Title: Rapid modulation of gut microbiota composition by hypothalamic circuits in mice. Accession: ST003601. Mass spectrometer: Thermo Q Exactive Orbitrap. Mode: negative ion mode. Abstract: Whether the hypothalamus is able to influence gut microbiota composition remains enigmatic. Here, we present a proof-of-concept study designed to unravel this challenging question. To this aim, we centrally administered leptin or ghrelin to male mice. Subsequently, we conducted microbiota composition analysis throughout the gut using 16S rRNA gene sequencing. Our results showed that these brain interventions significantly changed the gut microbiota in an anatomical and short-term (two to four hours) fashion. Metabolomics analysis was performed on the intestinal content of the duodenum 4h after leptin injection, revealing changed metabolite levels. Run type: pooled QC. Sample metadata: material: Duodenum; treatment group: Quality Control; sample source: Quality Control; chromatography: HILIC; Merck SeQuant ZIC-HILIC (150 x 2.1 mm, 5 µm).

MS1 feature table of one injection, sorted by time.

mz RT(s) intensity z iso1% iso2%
524.2979 496 1.8e5 - - -
514.3236 496 1.6e5 - - -
143.0362 496 1.5e5 - - -
346.1986 496 8.9e4 - - -
470.2981 496 5.2e4 - - -
344.2194 499 7.1e5 1 17 -
358.1984 499 3.4e5 - - -
372.2145 499 2.8e5 - - -
313.1769 499 2.8e5 - - -
332.1650 499 2.7e5 - - -
441.2718 499 1.7e5 - - -
526.3237 499 1.3e5 - - -
173.0962 499 1.1e5 - - -
378.2036 499 9.6e4 - - -
213.1250 502 4.9e5 - - -
184.0754 505 4.7e5 - - -
334.1774 505 4.0e5 - - -
144.1042 505 2.9e5 - - -
186.0724 505 1.7e5 - - -
455.2482 505 1.3e5 - - -
204.1248 505 2.8e4 - - -
68.9958 509 4.6e5 - - -
778.5632 509 2.0e5 1 61 -
238.1298 509 1.7e5 - - -
211.0941 509 1.3e5 - - -
412.2203 512 9.5e5 - - -
261.1241 512 9.5e5 1 17 -
209.0673 512 8.6e5 1 8 -
415.2199 512 8.1e5 - - -
344.1829 512 7.9e5 - - -
237.0254 512 7.3e5 - - -
415.2563 512 7.1e5 1 13 -
498.2911 512 6.2e5 1 27 -
601.2990 512 5.7e5 - - -
298.1771 512 5.7e5 - - -
248.1144 512 5.6e5 - - -
119.0362 512 5.5e5 - - -
129.0207 512 5.1e5 - - -
429.2356 512 5.0e5 - - -
99.0096 512 5.0e5 - - -
592.2254 512 4.9e5 1 31 -
486.2929 512 4.8e5 1 25 -
440.2515 512 4.7e5 - - -
149.0465 512 4.4e5 - - -
405.2146 512 4.1e5 - - -
512.2686 512 4.0e5 1 34 -
362.1755 512 3.8e5 - - -
456.2828 512 3.5e5 - - -
220.0830 512 3.3e5 - - -
500.3091 512 3.2e5 - - -
188.0936 512 3.2e5 - - -
142.9997 512 3.1e5 - - -
461.2406 512 2.9e5 - - -
133.0102 512 2.5e5 - - -
255.0722 512 2.4e5 - - -
475.2202 512 2.3e5 - - -
111.0101 512 2.1e5 - - -
101.0255 512 2.1e5 - - -
217.1198 512 2.0e5 - - -
276.0175 512 1.9e5 - - -
567.3518 512 1.9e5 - - -
403.2022 512 1.8e5 - - -
312.1928 512 1.7e5 - - -
629.3533 512 1.5e5 - - -
296.6072 512 1.4e5 - - -
300.0396 512 1.4e5 - - -
85.0300 512 1.3e5 - - -
571.3467 512 1.2e5 - - -
177.0349 512 1.1e5 - - -
120.0137 512 1.0e5 - - -
406.1983 512 1.0e5 - - -
542.3187 512 9.9e4 - - -
544.2797 512 9.7e4 - - -
90.9931 512 8.7e4 - - -
541.3343 512 8.3e4 - - -
324.1928 512 7.7e4 - - -
518.2630 512 7.0e4 - - -
133.0087 512 6.6e4 - - -
488.2535 512 5.9e4 - - -
512.3081 512 5.8e4 - - -
140.0366 512 5.4e4 - - -
423.2613 512 4.8e4 - - -
158.0581 512 4.8e4 - - -
304.2361 512 4.0e4 - - -
322.1540 515 8.1e5 1 11 29
289.0690 515 7.0e5 - - -
227.1406 515 6.7e5 - - -
242.0521 515 5.1e5 - - -
140.9873 515 4.6e5 - - -
71.0139 515 3.7e5 - - -
211.0288 515 3.7e5 - - -
82.9546 515 3.4e5 - - -
191.0204 515 3.2e5 - - -
145.0154 515 3.0e5 - - -
152.9875 515 2.6e5 - - -
451.2331 515 2.6e5 - - -
112.0530 515 2.5e5 - - -
454.2671 515 2.3e5 - - -
137.1057 515 2.2e5 - - -
197.0132 515 1.9e5 - - -
147.0309 515 1.8e5 - - -
182.9810 515 1.5e5 - - -
497.0756 515 1.5e5 - - -
528.2379 515 1.4e5 - - -
557.3308 515 1.3e5 - - -
182.0132 515 1.2e5 - - -
528.3035 515 1.2e5 - - -
447.2274 515 1.1e5 - - -
232.9319 515 9.1e4 - - -
96.0100 515 7.9e4 - - -
415.2024 515 7.6e4 - - -
84.0096 515 7.6e4 - - -
113.0006 515 6.3e4 - - -
500.2524 515 6.2e4 - - -
343.1626 515 5.9e4 - - -
171.0673 515 5.0e4 - - -
285.0828 515 4.6e4 - - -
231.9319 518 9.7e5 - - -
91.0014 518 9.5e5 - - -
68.9958 518 5.0e5 - - -
86.0001 518 4.7e5 - - -
482.2987 518 3.2e5 - - -
135.9721 518 2.6e5 - - -
442.2669 518 2.5e5 1 22 -
190.9294 518 2.1e5 - - -
166.9948 518 1.9e5 - - -
327.0936 518 1.8e5 - - -
169.0516 518 1.8e5 - - -
230.9985 518 1.5e5 - - -
84.9518 518 1.3e5 - - -
187.9425 518 1.2e5 - - -
522.2693 518 1.1e5 - - -
128.9609 518 8.5e4 - - -
139.0049 518 8.5e4 - - -
124.9562 518 7.4e4 - - -
138.0208 518 7.0e4 - - -
146.9398 518 6.9e4 - - -
159.0674 518 6.3e4 - - -
126.0209 518 5.8e4 - - -
194.0833 518 4.2e4 - - -
325.2388 518 3.2e4 - - -
468.2827 521 8.1e5 1 26 -
224.0240 521 5.1e5 - - -
296.6171 521 4.4e5 - - -
464.2368 521 3.6e5 - - -
293.1506 521 2.7e5 - - -
443.2512 521 2.6e5 - - -
391.1989 521 2.2e5 - - -
513.3032 521 1.7e5 - - -
229.0060 521 1.2e5 - - -
229.0038 521 1.1e5 - - -
190.1093 521 1.0e5 - - -
320.1619 521 9.9e4 - - -
502.2672 521 8.0e4 - - -
392.1826 521 5.7e4 - - -
156.0677 521 4.2e4 - - -
343.1990 525 8.8e5 - - -
294.6013 525 6.7e5 - - -
237.1015 525 6.3e5 - - -
233.0968 525 5.7e5 - - -
354.1615 525 3.0e5 - - -
124.0164 525 2.2e5 - - -
239.0984 525 1.9e5 - - -
413.2406 525 1.8e5 - - -
80.9656 525 1.4e5 - - -
478.2435 525 1.2e5 - - -
578.2467 525 1.1e5 - - -
196.0413 525 7.4e4 - - -
117.0570 525 6.9e4 - - -
118.0061 525 5.9e4 - - -
91.0229 525 5.1e4 - - -
288.6194 528 6.8e5 2 34 -
440.2514 528 3.4e5 - - -
496.2733 528 1.3e5 - - -
91.0146 528 6.4e4 - - -
393.1908 531 7.2e5 1 17 29
132.9931 531 4.3e5 - - -
271.0854 531 3.9e5 - - -
425.1631 531 3.6e5 - - -
472.2772 531 3.3e5 - - -
602.3020 531 2.7e5 - - -
389.1867 531 2.7e5 - - -
340.1106 531 2.2e5 - - -
304.1338 531 2.2e5 - - -
182.9980 531 1.7e5 - - -
230.0075 531 1.5e5 - - -
222.0270 531 5.5e4 - - -
115.0413 531 4.3e4 - - -
423.2017 534 9.7e5 1 17 30
588.3309 534 9.1e5 - - -
192.0345 534 7.8e5 - - -
229.9977 534 6.9e5 - - -
228.0107 534 3.7e5 - - -
429.2359 534 3.1e5 - - -
508.2536 534 2.6e5 - - -
211.0021 534 2.6e5 - - -
365.1237 534 1.7e5 - - -
473.2613 534 1.6e5 - - -
174.0466 534 1.6e5 - - -
416.1790 534 1.5e5 - - -
329.1464 534 1.3e5 - - -
465.2124 534 1.3e5 - - -
398.1528 534 1.2e5 - - -
212.9993 534 1.1e5 - - -
244.1192 534 1.0e5 - - -
176.0438 534 9.4e4 - - -
127.0162 534 7.6e4 - - -
92.0107 534 6.9e4 - - -
247.0042 534 6.6e4 - - -
255.8222 537 1.0e6 - - -
72.9433 537 8.7e5 - - -
272.1614 537 6.0e5 - - -
308.1382 537 5.8e5 1 18 36
266.0879 537 3.4e5 - - -
221.9033 537 2.8e5 - - -
245.0070 537 2.1e5 - - -
193.8162 537 1.7e5 - - -
514.3066 537 1.6e5 - - -
457.1855 537 1.6e5 - - -
242.0786 537 1.5e5 - - -
227.0016 537 1.4e5 - - -
394.1757 537 1.3e5 - - -
657.3261 537 1.3e5 - - -
273.0202 537 9.4e4 - - -
461.2071 537 6.2e4 - - -
88.9886 537 5.4e4 - - -
566.3471 541 8.4e5 - - -
348.1601 541 7.8e5 - - -
384.1368 541 6.1e5 - - -
431.2515 541 5.4e5 1 21 -
428.2517 541 5.2e5 - - -
467.2276 541 4.2e5 1 26 26
458.2617 541 2.1e5 - - -
289.0689 541 2.1e5 - - -
464.2277 541 2.0e5 - - -
386.1334 541 1.8e5 - - -
411.1475 541 1.5e5 - - -
381.2146 541 1.5e5 - - -
421.2091 541 1.3e5 - - -
328.1878 541 1.1e5 - - -
375.1708 541 8.3e4 - - -
538.2639 541 5.9e4 - - -
338.1488 544 4.3e5 - - -
301.0962 544 4.2e5 - - -
302.1720 544 3.9e5 - - -
484.2772 544 3.6e5 - - -
455.1736 544 7.4e4 - - -
91.0128 544 6.9e4 - - -
226.0128 544 6.4e4 - - -
528.2851 547 7.6e5 - - -
154.0588 547 4.6e5 - - -
538.3137 547 4.1e5 - - -
217.1199 547 2.9e5 - - -
500.2721 547 2.6e5 - - -
480.3060 547 2.4e5 - - -
194.0135 547 1.7e5 - - -
552.2835 547 1.6e5 - - -
445.2666 547 1.3e5 - - -
185.0940 547 5.2e4 - - -
181.0728 551 6.1e5 - - -
288.9752 551 2.4e5 - - -
284.1616 551 1.1e5 - - -
320.1384 551 6.8e4 - - -
90.9929 551 6.5e4 - - -
316.1879 554 7.1e5 - - -
123.9505 554 6.9e5 - - -
193.8163 554 6.2e5 - - -
352.1647 554 4.8e5 - - -
275.0537 554 4.3e5 - - -
74.9403 554 3.5e5 - - -
219.8454 554 2.3e5 - - -
205.8404 554 1.9e5 - - -
207.8372 554 1.9e5 - - -
459.2457 554 1.9e5 - - -
196.8121 554 1.8e5 - - -
354.1617 554 1.6e5 - - -
256.8222 554 1.4e5 - - -
205.0360 554 1.0e5 - - -
91.9909 554 9.2e4 - - -
215.1204 554 7.5e4 - - -
217.0194 557 4.1e5 - - -
242.0518 557 3.9e5 - - -
295.1065 557 1.9e5 - - -
80.9555 557 1.6e5 - - -
293.0101 557 1.4e5 - - -
399.2255 557 1.4e5 - - -
519.9858 557 1.2e5 - - -
297.1041 557 8.0e4 - - -
229.9559 557 7.5e4 - - -
413.9804 557 4.6e4 - - -
141.9249 557 4.1e4 - - -
215.0444 560 9.6e5 - - -
317.0647 560 3.0e5 - - -
517.9886 560 2.7e5 - - -
515.9916 560 2.7e5 - - -
180.0556 560 2.4e5 - - -
458.9952 560 1.9e5 - - -
513.9942 560 1.9e5 - - -
269.1254 560 1.8e5 - - -
307.9737 560 8.0e4 - - -
248.9794 563 9.9e5 - - -
301.9825 563 8.0e5 - - -
223.0860 563 7.3e5 - - -
303.9796 563 6.6e5 - - -
246.9823 563 6.5e5 - - -
462.9891 563 6.4e5 1 19 79
328.4844 563 4.5e5 - - -
299.9854 563 3.8e5 - - -
185.0230 563 3.6e5 - - -
327.4858 563 2.7e5 - - -
466.9834 563 2.5e5 - - -
225.0829 563 2.5e5 - - -
146.9682 563 2.0e5 - - -
389.2467 563 1.7e5 - - -
84.9766 563 1.7e5 - - -
187.0200 563 1.4e5 - - -
352.9888 563 1.1e5 - - -
436.4876 563 1.0e5 - - -
383.4846 563 9.7e4 - - -
150.9814 563 8.8e4 - - -
319.0617 563 8.3e4 - - -
219.9690 563 7.9e4 - - -
166.0100 563 7.7e4 - - -
108.9031 563 6.5e4 - - -
596.4958 563 6.3e4 - - -
166.0650 563 6.1e4 - - -
438.4845 563 5.5e4 - - -
74.9404 566 9.2e5 - - -
199.0384 566 8.9e5 - - -
108.9211 566 7.6e5 - - -
409.1860 566 7.4e5 - - -
106.9239 566 7.3e5 - - -
250.9763 566 6.4e5 - - -
329.4830 566 5.5e5 - - -
330.4811 566 5.4e5 - - -
460.9919 566 5.3e5 - - -
199.9710 566 4.9e5 - - -
127.9447 566 4.9e5 - - -
91.9674 566 4.8e5 - - -
354.9859 566 4.0e5 - - -
356.9828 566 3.7e5 - - -
165.0349 566 3.2e5 - - -
331.4798 566 3.2e5 - - -
305.9767 566 3.2e5 - - -
110.9181 566 2.8e5 - - -
355.9851 566 2.5e5 - - -
409.9867 566 2.5e5 - - -
411.1829 566 2.3e5 - - -
252.9735 566 2.3e5 - - -
176.9535 566 2.3e5 - - -
407.9893 566 2.0e5 - - -
358.9803 566 1.9e5 - - -
332.4781 566 1.7e5 - - -
80.9946 566 1.6e5 - - -
164.0131 566 1.5e5 - - -
302.9804 566 1.4e5 - - -
357.9809 566 1.4e5 - - -
125.0023 566 1.2e5 - - -
411.9836 566 1.2e5 - - -
80.9795 566 1.1e5 - - -
180.9476 566 1.1e5 - - -
155.8668 566 1.0e5 - - -
382.4865 566 9.7e4 - - -
468.9804 566 5.6e4 - - -
210.9322 570 5.5e5 - - -
257.0699 570 4.2e5 - - -
92.9287 570 2.0e5 - - -
134.8959 570 1.9e5 - - -
153.8697 570 1.6e5 - - -
172.9589 570 9.8e4 - - -
220.9628 573 9.4e5 - - -
330.1670 573 5.9e5 - - -
373.2094 573 5.7e5 1 21 -
71.0139 573 5.4e5 - - -
411.1474 573 5.2e5 - - -
258.1093 573 4.9e5 - - -
454.2669 573 3.9e5 - - -
415.2200 573 3.3e5 - - -
200.9554 573 2.3e5 - - -
197.0228 573 2.2e5 - - -
132.9556 573 2.0e5 - - -
423.2013 573 1.9e5 - - -
494.2384 573 1.7e5 - - -
355.1991 573 1.4e5 - - -
94.9259 573 1.4e5 - - -
96.9705 573 1.3e5 - - -
361.0910 573 1.3e5 - - -
441.1578 573 8.4e4 - - -
192.0673 573 7.5e4 - - -
126.9372 576 9.5e5 - - -
316.1515 576 9.5e5 1 14 -
154.9998 576 9.1e5 - - -
82.9545 576 7.7e5 - - -
130.9585 576 7.2e5 - - -
221.9033 576 7.1e5 - - -
192.0344 576 6.2e5 - - -
128.9343 576 6.1e5 - - -
86.0000 576 5.3e5 - - -
338.1490 576 4.8e5 - - -
208.9864 576 4.8e5 - - -
